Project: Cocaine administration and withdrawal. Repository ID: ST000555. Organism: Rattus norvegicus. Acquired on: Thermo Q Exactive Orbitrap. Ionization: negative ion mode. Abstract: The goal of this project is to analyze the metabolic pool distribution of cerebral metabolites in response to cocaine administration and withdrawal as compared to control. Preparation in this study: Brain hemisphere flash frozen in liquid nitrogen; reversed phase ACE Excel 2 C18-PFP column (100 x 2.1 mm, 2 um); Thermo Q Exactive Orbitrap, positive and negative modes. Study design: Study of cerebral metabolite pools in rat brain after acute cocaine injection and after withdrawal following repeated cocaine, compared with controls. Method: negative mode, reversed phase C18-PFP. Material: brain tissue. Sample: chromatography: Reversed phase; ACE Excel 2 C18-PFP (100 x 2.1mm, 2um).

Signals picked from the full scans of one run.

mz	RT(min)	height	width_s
434.4	5.19	1.1e4	5
671.3	5.19	1.0e4	4
649.6	5.19	7.3e3	4
914.6	5.19	7.0e3	4
897.0	5.19	6.5e3	3
267.3	5.20	1.9e4	3
433.3	5.20	1.6e4	2
491.3	5.20	1.1e4	1
388.2	5.20	9.6e3	2
799.7	5.20	9.4e3	4
833.9	5.20	8.6e3	3
885.9	5.20	7.7e3	2
689.2	5.20	7.4e3	3
743.2	5.20	7.3e3	3
969.6	5.20	6.5e3	2
390.3	5.20	6.4e3	3
277.2	5.20	3.0e4	2
541.3	5.20	2.9e4	2
562.9	5.20	2.0e4	2
646.6	5.20	1.9e4	3
410.4	5.20	1.5e4	2
414.5	5.20	1.4e4	4
530.4	5.20	6.8e3	2
962.5	5.20	6.5e3	2
876.3	5.21	2.4e4	4
951.2	5.21	1.8e4	3
770.8	5.21	1.2e4	2
582.6	5.21	1.1e4	2
479.1	5.21	1.1e4	3
604.3	5.21	8.8e3	3
760.2	5.21	8.0e3	2
701.6	5.21	7.9e3	2
457.4	5.22	4.0e4	4
243.3	5.22	3.8e4	2
381.1	5.22	3.8e4	4
403.3	5.22	3.2e4	3
862.2	5.22	2.3e4	5
306.3	5.22	2.2e4	1
544.5	5.22	1.9e4	1
167.0	5.22	1.5e4	4
412.4	5.22	1.5e4	3
778.3	5.22	1.4e4	4
738.4	5.22	1.4e4	3
377.3	5.22	1.4e4	3
776.5	5.22	1.4e4	4
707.3	5.22	1.3e4	4
672.3	5.22	1.3e4	3
566.3	5.22	1.3e4	2
872.4	5.22	1.2e4	3
338.2	5.22	1.0e4	3
971.4	5.22	1.0e4	4
326.4	5.22	9.8e3	1
805.4	5.22	9.8e3	2
677.4	5.22	9.2e3	2
404.2	5.22	8.7e3	3
537.5	5.22	5.7e4	2
685.4	5.22	5.4e4	2
356.9	5.22	4.2e4	1
371.1	5.22	3.2e4	2
307.3	5.22	2.7e4	2
486.8	5.22	2.6e4	3
380.5	5.22	2.1e4	4
341.2	5.22	1.9e4	3
569.4	5.22	1.8e4	1
565.3	5.22	1.8e4	4
585.1	5.22	1.6e4	4
958.0	5.22	1.6e4	3
408.4	5.22	1.1e4	4
444.5	5.22	1.0e4	3
350.2	5.22	9.7e3	1
483.1	5.22	9.0e3	4
478.2	5.22	8.9e3	4
324.3	5.22	8.8e3	4
461.6	5.23	5.5e4	4
516.3	5.23	4.8e4	2
837.9	5.23	3.3e4	2
473.3	5.23	3.2e4	3
750.4	5.23	2.8e4	2
886.6	5.23	2.8e4	2
645.7	5.23	2.7e4	2
270.3	5.23	2.5e4	5
651.3	5.23	2.5e4	3
583.4	5.23	2.3e4	2
605.9	5.23	2.2e4	2
546.3	5.23	2.1e4	3
391.3	5.23	2.1e4	6
446.5	5.23	2.0e4	3
862.9	5.23	2.0e4	5
485.4	5.23	1.8e4	3
933.8	5.23	1.8e4	4
648.6	5.23	1.8e4	4
487.2	5.23	1.7e4	3
627.3	5.23	1.5e4	5
557.4	5.23	1.5e4	2
902.4	5.23	1.3e4	3
486.3	5.23	1.2e4	5
678.3	5.23	1.2e4	3
827.1	5.23	1.1e4	3
454.4	5.23	1.0e4	2
524.0	5.23	1.0e4	2
